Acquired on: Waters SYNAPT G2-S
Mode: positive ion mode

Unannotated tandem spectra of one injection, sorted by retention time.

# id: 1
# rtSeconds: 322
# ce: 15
86.0967[4]
89.0599[11]
133.0859[11]
177.1122[5]
184.0733[100]
185.0770[6]
283.2632[4]
337.1049[4]
365.1352[5]
413.2661[4]
441.2969[4]
619.4698[4]
730.5377[13]
731.5411[6]
780.5533[28]
781.5566[14]
782.5594[3]
802.5355[5]

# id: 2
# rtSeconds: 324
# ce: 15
86.0967[5]
89.0599[9]
133.0861[9]
177.1121[4]
184.0734[100]
185.0769[6]
337.1042[3]
365.1360[4]
441.2975[3]
730.5375[18]
731.5411[8]
752.5195[4]
780.5536[28]
781.5570[13]
782.5605[4]
802.5355[5]
818.5084[3]

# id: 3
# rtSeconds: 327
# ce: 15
86.0967[5]
87.0442[4]
89.0599[19]
133.0862[19]
177.1123[9]
184.0733[100]
185.0767[6]
283.2635[6]
311.2943[6]
313.2739[15]
337.1044[7]
365.1359[10]
413.2656[7]
441.2979[7]
599.5031[25]
600.5063[11]
730.5384[25]
731.5407[11]
752.5192[6]
780.5534[20]
781.5582[9]
881.5155[5]

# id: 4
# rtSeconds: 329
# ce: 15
87.0444[6]
89.0598[33]
105.0701[8]
133.0860[31]
177.1122[15]
184.0734[100]
227.2005[6]
283.2631[11]
309.2785[6]
311.2943[9]
313.2735[16]
337.1044[12]
365.1354[16]
413.2662[11]
441.2971[10]
599.5032[26]
600.5064[10]
679.5121[6]
730.5374[23]
731.5415[11]
780.5533[17]
781.5571[9]

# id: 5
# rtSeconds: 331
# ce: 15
87.0441[10]
89.0598[48]
105.0702[9]
133.0860[43]
177.1122[22]
184.0733[100]
221.1380[8]
227.2006[9]
283.2630[16]
309.2788[9]
311.2942[12]
337.1047[15]
365.1355[20]
413.2661[15]
441.2969[16]
599.5029[10]
679.5113[12]
730.5359[19]
731.5400[9]
780.5529[20]
781.5563[10]
927.6611[8]

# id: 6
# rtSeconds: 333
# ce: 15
87.0443[6]
89.0599[28]
105.0702[6]
133.0859[26]
177.1121[13]
184.0733[100]
185.0768[5]
221.1380[5]
227.2004[6]
283.2632[9]
309.2786[6]
311.2946[7]
337.1052[11]
365.1360[13]
413.2654[10]
441.2970[9]
679.5117[6]
730.5377[5]
756.5536[27]
757.5574[12]
778.5347[5]
780.5530[11]

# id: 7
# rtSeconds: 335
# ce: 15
86.0966[5]
87.0443[3]
89.0599[15]
133.0860[13]
177.1121[7]
184.0733[100]
185.0765[5]
283.2625[4]
311.2945[4]
337.1046[5]
365.1358[7]
413.2657[4]
441.2980[4]
595.4687[4]
679.5117[3]
756.5538[40]
757.5571[19]
758.5596[5]
778.5351[7]
779.5378[3]
780.5517[6]
794.5105[4]

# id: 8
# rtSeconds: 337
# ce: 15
86.0967[4]
89.0598[16]
133.0860[14]
177.1121[7]
184.0733[100]
185.0770[6]
283.2632[5]
311.2940[4]
337.1044[5]
365.1357[8]
413.2655[5]
441.2970[5]
575.5034[12]
576.5057[5]
599.5018[4]
756.5532[44]
757.5565[19]
758.5596[6]
778.5353[8]
779.5391[4]
780.5516[5]
794.5088[4]

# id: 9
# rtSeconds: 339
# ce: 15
87.0445[5]
89.0598[20]
105.0702[5]
133.0859[19]
177.1121[10]
184.0733[100]
185.0768[6]
283.2630[7]
311.2939[6]
337.1049[7]
365.1354[10]
413.2666[6]
441.2971[7]
575.5034[17]
576.5063[6]
599.5023[7]
756.5532[27]
757.5558[13]
778.5351[5]
780.5532[13]
781.5565[6]
806.5679[9]

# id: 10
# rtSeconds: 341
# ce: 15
86.0967[5]
87.0442[4]
89.0599[18]
105.0699[4]
133.0858[16]
177.1122[8]
184.0733[100]
185.0764[6]
283.2629[6]
311.2937[4]
337.1043[5]
365.1360[8]
413.2656[6]
441.2975[6]
575.5016[4]
756.5527[10]
757.5562[5]
780.5526[23]
781.5556[11]
802.5344[5]
806.5684[12]
807.5712[7]

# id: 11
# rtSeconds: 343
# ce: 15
89.0598[22]
105.0699[5]
133.0859[20]
177.1121[9]
184.0734[100]
185.0769[5]
227.2008[5]
283.2632[8]
309.2786[5]
311.2941[5]
337.1049[8]
365.1358[11]
413.2658[7]
441.2975[6]
597.4868[7]
679.5102[4]
756.5529[11]
757.5551[5]
780.5526[24]
781.5563[12]
806.5690[12]
807.5711[6]

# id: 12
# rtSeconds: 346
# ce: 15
87.0441[9]
89.0599[38]
105.0699[8]
133.0861[37]
177.1122[17]
184.0735[100]
221.1383[7]
227.2008[7]
283.2630[14]
309.2786[9]
311.2943[9]
337.1045[14]
365.1360[23]
413.2656[11]
441.2975[9]
679.5116[7]
701.4925[7]
756.5533[23]
757.5562[11]
780.5537[14]
781.5578[7]
806.5689[8]

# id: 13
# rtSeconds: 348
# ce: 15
87.0444[8]
89.0598[44]
105.0699[8]
117.0909[6]
133.0858[36]
177.1120[18]
184.0734[100]
221.1380[6]
227.2009[8]
283.2629[14]
309.2786[9]
311.2934[13]
337.1036[15]
365.1353[21]
413.2653[13]
441.2976[13]
601.5173[6]
679.5116[7]
701.4934[6]
756.5522[31]
757.5565[14]
780.5519[11]

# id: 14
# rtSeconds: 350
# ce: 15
87.0442[10]
89.0599[45]
105.0700[9]
117.0909[7]
133.0860[42]
177.1120[21]
184.0734[100]
221.1385[8]
227.1999[9]
283.2626[15]
309.2787[10]
311.2941[12]
337.1044[17]
365.1353[22]
413.2657[13]
441.2968[14]
575.5032[7]
679.5096[10]
756.5535[22]
757.5566[11]
780.5525[12]
927.6610[7]

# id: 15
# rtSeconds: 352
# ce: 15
87.0443[8]
89.0599[43]
105.0700[8]
117.0910[8]
133.0861[38]
177.1120[18]
184.0734[100]
221.1381[6]
227.2000[8]
283.2630[15]
309.2784[10]
311.2943[12]
337.1047[17]
365.1363[21]
413.2653[12]
441.2973[12]
679.5120[7]
756.5524[12]
757.5561[6]
780.5528[11]
782.5684[16]
783.5724[7]

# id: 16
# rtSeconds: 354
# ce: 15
86.0967[5]
87.0444[7]
89.0599[30]
105.0698[5]
133.0860[28]
177.1120[13]
184.0734[100]
185.0769[6]
227.2008[6]
283.2632[10]
309.2788[7]
311.2939[8]
337.1049[10]
365.1360[15]
413.2660[9]
441.2982[10]
679.5126[6]
756.5533[6]
780.5533[5]
782.5689[30]
783.5726[15]
804.5516[6]

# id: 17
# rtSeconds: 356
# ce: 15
87.0441[6]
89.0599[32]
105.0700[6]
133.0858[31]
177.1121[14]
184.0734[100]
227.2005[6]
283.2633[12]
309.2789[8]
311.2941[9]
337.1041[11]
365.1358[16]
413.2668[10]
441.2971[10]
679.5116[6]
701.4922[5]
768.5522[6]
782.5684[34]
783.5709[16]
804.5510[7]
806.5667[6]
927.6592[5]

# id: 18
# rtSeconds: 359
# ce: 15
87.0441[8]
89.0599[36]
105.0700[7]
133.0860[33]
177.1121[16]
184.0734[100]
185.0770[6]
221.1384[6]
227.2004[6]
283.2631[12]
309.2790[9]
311.2945[9]
337.1041[12]
365.1359[19]
413.2652[12]
441.2965[11]
679.5101[7]
701.4924[6]
782.5681[33]
783.5714[16]
804.5506[6]
927.6613[6]

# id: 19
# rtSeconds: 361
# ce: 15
87.0443[8]
89.0598[40]
105.0703[8]
133.0861[32]
177.1121[18]
184.0734[100]
185.0771[7]
221.1382[7]
227.2002[8]
283.2628[14]
309.2785[8]
311.2939[10]
337.1047[14]
365.1353[18]
413.2657[10]
441.2970[11]
601.5182[8]
679.5095[7]
701.4929[7]
782.5688[34]
783.5723[17]
804.5512[8]

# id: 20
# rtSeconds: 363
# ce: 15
86.0966[5]
89.0599[22]
105.0700[6]
133.0860[22]
177.1120[11]
184.0734[100]
185.0772[5]
283.2627[9]
309.2783[6]
311.2943[7]
337.1049[7]
365.1361[10]
413.2661[7]
441.2976[7]
575.5035[5]
601.5192[28]
602.5223[12]
625.5190[8]
756.5532[12]
757.5570[6]
782.5690[23]
783.5707[10]

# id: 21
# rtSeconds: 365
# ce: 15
86.0967[4]
89.0599[4]
133.0859[4]
184.0735[100]
185.0766[5]
601.5190[7]
756.5534[35]
757.5569[16]
758.5603[4]
782.5683[4]

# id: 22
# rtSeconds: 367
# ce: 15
86.0966[4]
184.0735[100]
185.0766[5]
756.5536[50]
757.5565[22]
758.5598[5]
778.5356[4]

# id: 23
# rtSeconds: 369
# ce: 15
86.0967[4]
184.0734[100]
185.0766[5]
756.5534[44]
757.5566[20]
758.5592[5]
778.5352[5]

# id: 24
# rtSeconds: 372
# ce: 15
86.0966[4]
89.0599[5]
133.0860[5]
184.0734[100]
185.0769[5]
703.5748[15]
704.5782[6]
725.5571[4]
756.5534[17]
757.5573[8]

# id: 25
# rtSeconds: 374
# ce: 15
86.0967[5]
89.0600[5]
133.0860[4]
184.0733[100]
185.0766[5]
542.4902[4]
666.4827[4]
703.5744[20]
704.5778[8]
725.5563[7]
726.5592[3]
756.5535[4]

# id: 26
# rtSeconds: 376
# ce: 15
86.0967[4]
89.0598[3]
133.0860[4]
184.0734[100]
185.0767[5]
703.5748[14]
704.5775[6]
725.5567[5]
806.5693[16]
807.5724[8]
828.5514[3]

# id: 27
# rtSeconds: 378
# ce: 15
86.0967[4]
184.0734[100]
185.0766[5]
645.4851[4]
703.5746[4]
806.5692[41]
807.5726[20]
808.5764[6]
828.5513[7]
829.5543[4]
844.5255[3]

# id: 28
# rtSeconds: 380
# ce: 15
86.0968[4]
184.0735[100]
185.0765[5]
645.4852[5]
769.4777[3]
806.5693[51]
807.5727[25]
808.5766[7]
828.5514[9]
829.5544[5]
844.5255[4]

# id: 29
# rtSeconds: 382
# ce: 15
86.0967[4]
89.0599[3]
184.0734[100]
185.0766[5]
645.4854[3]
706.5383[10]
707.5415[4]
806.5694[44]
807.5731[22]
808.5771[6]
828.5516[7]
829.5547[4]
844.5247[3]

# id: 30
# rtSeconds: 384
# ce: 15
86.0968[4]
89.0600[6]
133.0859[5]
184.0734[100]
185.0767[5]
706.5379[22]
707.5413[9]
728.5197[4]
806.5692[24]
807.5725[11]
808.5772[4]
828.5507[4]

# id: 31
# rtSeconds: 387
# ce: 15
86.0967[4]
87.0443[3]
89.0600[15]
133.0861[13]
177.1120[7]
184.0734[100]
185.0769[5]
283.2632[6]
309.2786[4]
311.2939[5]
337.1048[5]
365.1364[7]
413.2663[4]
441.2974[4]
706.5381[25]
707.5416[10]
728.5187[4]
806.5694[17]
807.5723[8]
808.5783[3]
832.5842[9]
833.5884[5]

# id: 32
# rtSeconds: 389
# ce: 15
86.0967[5]
87.0443[4]
89.0600[20]
105.0700[4]
133.0860[18]
177.1122[9]
184.0735[100]
185.0770[5]
227.2013[4]
283.2632[10]
309.2787[5]
311.2946[6]
337.1051[7]
365.1365[10]
413.2661[6]
441.2981[6]
706.5385[10]
707.5425[4]
806.5691[13]
807.5729[7]
832.5853[16]
833.5881[8]

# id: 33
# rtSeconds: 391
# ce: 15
86.0967[4]
87.0443[4]
89.0599[18]
105.0700[4]
133.0861[17]
177.1122[8]
184.0734[100]
185.0768[5]
283.2628[8]
309.2789[4]
311.2940[6]
337.1046[7]
365.1356[9]
413.2663[5]
441.2965[6]
732.5546[10]
733.5563[4]
782.5677[4]
806.5692[8]
807.5724[4]
832.5854[14]
833.5883[8]

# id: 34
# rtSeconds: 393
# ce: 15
86.0966[4]
89.0599[10]
133.0860[9]
177.1121[4]
184.0733[100]
185.0765[5]
283.2631[5]
311.2941[3]
337.1044[3]
365.1355[5]
732.5532[28]
733.5567[13]
754.5339[6]
832.5848[6]

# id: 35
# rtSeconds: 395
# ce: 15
86.0967[4]
184.0735[100]
185.0768[5]
571.4700[3]
732.5534[40]
733.5566[17]
734.5597[4]
754.5351[8]
755.5389[4]
770.5093[3]

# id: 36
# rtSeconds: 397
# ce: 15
86.0967[4]
184.0736[100]
184.1294[3]
185.0765[5]
571.4700[4]
732.5533[46]
733.5562[19]
734.5594[4]
754.5355[11]
755.5386[4]
770.5090[3]

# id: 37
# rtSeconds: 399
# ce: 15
86.0967[4]
184.0736[100]
184.1294[3]
185.0767[5]
571.4694[3]
732.5537[50]
733.5566[22]
734.5596[5]
754.5353[11]
755.5388[5]
770.5092[4]

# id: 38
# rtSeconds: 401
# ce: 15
86.0967[4]
184.0736[100]
184.1294[3]
185.0766[5]
732.5540[28]
733.5568[12]
754.5354[6]
782.5696[22]
783.5729[11]
804.5511[4]

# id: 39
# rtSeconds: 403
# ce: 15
86.0967[9]
124.9999[5]
184.0735[100]
185.0759[7]
621.4852[10]
622.4888[4]
623.5019[5]
732.5535[9]
733.5571[4]
745.4778[5]
782.5698[95]
783.5729[48]
784.5753[12]
804.5512[17]
805.5544[8]
820.5248[5]

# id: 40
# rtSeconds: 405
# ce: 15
86.0967[6]
125.0000[3]
184.0734[100]
185.0762[6]
621.4853[5]
782.5698[57]
783.5730[33]
784.5755[8]
804.5510[9]
805.5547[4]

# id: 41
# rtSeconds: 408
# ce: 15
184.0733[100]
185.0765[5]
621.4855[3]
782.5698[36]
783.5729[19]
784.5754[5]
804.5513[6]

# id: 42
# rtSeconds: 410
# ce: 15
86.0967[4]
184.0736[100]
184.1294[3]
185.0766[5]
621.4851[4]
758.5688[8]
759.5722[4]
782.5696[47]
783.5724[22]
784.5753[6]
804.5505[9]
805.5543[4]
820.5247[3]

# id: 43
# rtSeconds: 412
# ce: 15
86.0967[4]
184.0735[100]
185.0763[5]
577.5187[4]
732.5534[6]
758.5691[12]
759.5720[5]
782.5690[24]
783.5723[12]
804.5509[4]
808.5849[9]
809.5881[4]

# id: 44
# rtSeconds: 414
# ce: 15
86.0968[4]
184.0735[100]
185.0765[5]
577.5190[4]
732.5531[13]
733.5565[5]
758.5690[9]
759.5721[4]
782.5686[11]
783.5723[5]
808.5847[16]
809.5878[8]
830.5669[3]

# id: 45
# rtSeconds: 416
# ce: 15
86.0968[4]
184.0736[100]
185.0767[5]
732.5533[11]
733.5563[5]
758.5687[13]
759.5720[6]
782.5684[5]
808.5848[18]
809.5884[9]
830.5659[4]

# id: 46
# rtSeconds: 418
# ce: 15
86.0967[5]
184.0738[100]
184.1295[4]
185.0767[5]
597.4856[3]
758.5696[36]
759.5723[16]
760.5752[4]
780.5511[8]
781.5541[3]
808.5850[10]
809.5884[5]

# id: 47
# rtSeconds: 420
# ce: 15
86.0967[8]
125.0000[5]
184.0735[100]
185.0769[6]
597.4852[6]
721.4781[4]
758.5700[78]
759.5728[39]
760.5756[10]
780.5512[15]
781.5547[7]
796.5252[4]
808.5851[4]

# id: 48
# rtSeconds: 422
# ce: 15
86.0967[5]
184.0734[100]
185.0767[5]
597.4855[3]
627.5348[4]
758.5698[51]
759.5726[28]
760.5754[7]
780.5511[8]
781.5546[4]

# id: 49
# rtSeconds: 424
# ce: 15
86.0967[3]
184.0735[100]
185.0767[6]
341.3050[3]
627.5345[6]
758.5697[40]
759.5723[20]
760.5751[5]
780.5511[7]
781.5546[3]

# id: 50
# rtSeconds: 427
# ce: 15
86.0968[4]
184.0735[100]
185.0765[5]
341.3048[7]
597.4851[4]
627.5347[14]
628.5381[6]
758.5694[57]
759.5721[25]
760.5754[6]
780.5510[11]
781.5546[5]
796.5247[4]

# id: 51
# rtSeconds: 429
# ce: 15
86.0967[4]
89.0599[3]
184.0735[100]
185.0767[5]
313.2739[5]
341.3050[4]
597.4856[3]
599.5037[12]
600.5071[5]
627.5348[7]
628.5381[3]
740.5228[3]
758.5695[39]
759.5730[17]
760.5751[4]
780.5516[8]
781.5542[4]
784.5848[13]
785.5885[6]
796.5255[3]

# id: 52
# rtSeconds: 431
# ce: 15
86.0967[4]
89.0599[4]
133.0860[3]
184.0734[100]
185.0767[5]
313.2738[16]
314.2770[3]
599.5031[40]
600.5066[16]
601.5104[4]
740.5220[10]
741.5260[4]
758.5692[20]
759.5726[9]
780.5515[5]
784.5849[28]
785.5875[13]
786.5906[3]
806.5669[6]
807.5705[3]

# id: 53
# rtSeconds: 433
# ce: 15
86.0967[4]
89.0598[4]
133.0860[3]
184.0734[100]
185.0767[5]
313.2738[17]
314.2771[3]
599.5032[46]
600.5067[19]
601.5105[4]
623.5002[4]
740.5222[12]
741.5257[5]
758.5697[11]
759.5725[5]
762.5038[3]
784.5851[38]
785.5878[18]
786.5907[5]
806.5669[9]
807.5698[4]
822.5400[4]

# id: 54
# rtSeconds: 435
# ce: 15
86.0967[4]
89.0599[4]
133.0861[3]
184.0735[100]
185.0766[5]
313.2735[10]
341.3054[3]
599.5037[28]
600.5065[11]
603.5346[7]
623.5001[4]
627.5344[7]
740.5231[8]
741.5259[4]
758.5695[7]
759.5723[3]
784.5857[42]
785.5884[20]
786.5913[5]
806.5669[10]
807.5710[5]
822.5406[5]

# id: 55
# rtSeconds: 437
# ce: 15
89.0599[5]
133.0862[5]
184.0734[100]
185.0768[5]
313.2737[4]
341.3051[12]
599.5034[12]
600.5059[5]
603.5344[24]
604.5381[10]
623.5008[4]
627.5344[32]
628.5380[14]
740.5226[4]
758.5697[7]
784.5851[42]
785.5879[19]
786.5905[5]
806.5670[10]
807.5704[5]
812.5438[6]
822.5408[5]

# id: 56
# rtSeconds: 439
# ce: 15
89.0600[8]
133.0861[7]
184.0734[100]
185.0766[5]
341.3049[26]
342.3084[6]
599.5026[5]
603.5349[57]
604.5385[24]
605.5415[5]
625.5182[13]
626.5219[6]
627.5347[74]
628.5380[31]
629.5416[7]
758.5693[11]
759.5720[5]
784.5853[35]
785.5884[17]
806.5663[9]
812.5444[15]
813.5478[8]

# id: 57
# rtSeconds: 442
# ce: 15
89.0599[14]
133.0860[12]
184.0734[100]
283.2632[8]
339.2894[10]
341.3051[31]
342.3086[7]
603.5344[64]
604.5378[26]
625.5187[30]
626.5222[13]
627.5346[86]
628.5378[36]
629.5418[9]
758.5688[18]
759.5732[8]
766.5382[11]
784.5843[23]
785.5884[10]
806.5653[6]
812.5429[16]
813.5463[8]

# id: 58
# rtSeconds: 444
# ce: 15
89.0599[18]
133.0861[17]
177.1123[8]
184.0734[100]
283.2632[11]
339.2895[20]
341.3048[23]
365.1360[8]
603.5342[29]
604.5381[12]
625.5192[54]
626.5229[25]
627.5335[63]
628.5374[26]
758.5698[20]
759.5727[9]
766.5372[19]
767.5403[9]
784.5850[14]
785.5883[7]
808.5842[10]
812.5433[9]

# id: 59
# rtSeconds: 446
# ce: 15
89.0599[17]
133.0860[16]
177.1122[8]
184.0733[100]
283.2631[10]
309.2784[6]
339.2893[20]
341.3047[10]
365.1358[7]
575.5034[9]
603.5351[7]
625.5190[60]
626.5221[26]
627.5333[33]
628.5372[14]
758.5695[17]
759.5726[8]
766.5377[17]
767.5422[8]
784.5847[12]
808.5852[14]
809.5870[7]

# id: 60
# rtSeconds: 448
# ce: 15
86.0968[4]
89.0599[8]
133.0859[7]
184.0734[100]
185.0766[5]
283.2632[4]
339.2895[5]
365.1361[4]
575.5034[20]
576.5067[8]
625.5190[14]
626.5223[6]
627.5335[8]
628.5373[3]
758.5695[5]
766.5383[4]
784.5848[24]
785.5879[12]
786.5914[3]
806.5660[5]
808.5851[14]
809.5876[7]

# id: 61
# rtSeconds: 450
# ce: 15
86.0967[4]
184.0735[100]
185.0767[5]
575.5034[10]
576.5067[4]
623.5010[3]
784.5849[38]
785.5883[18]
786.5911[5]
806.5669[7]
807.5703[4]
808.5839[11]
809.5876[5]
822.5408[3]

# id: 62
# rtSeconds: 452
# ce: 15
86.0968[4]
184.0736[100]
184.1294[3]
185.0766[5]
575.5034[4]
623.5011[4]
784.5849[46]
785.5881[22]
786.5917[5]
806.5667[9]
807.5699[4]
808.5837[8]
809.5881[4]
822.5405[3]

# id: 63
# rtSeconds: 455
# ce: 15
86.0967[4]
184.0735[100]
184.1293[3]
185.0765[5]
623.5005[4]
784.5841[52]
785.5874[25]
786.5910[6]
806.5663[10]
807.5693[5]
808.5820[7]
822.5405[4]
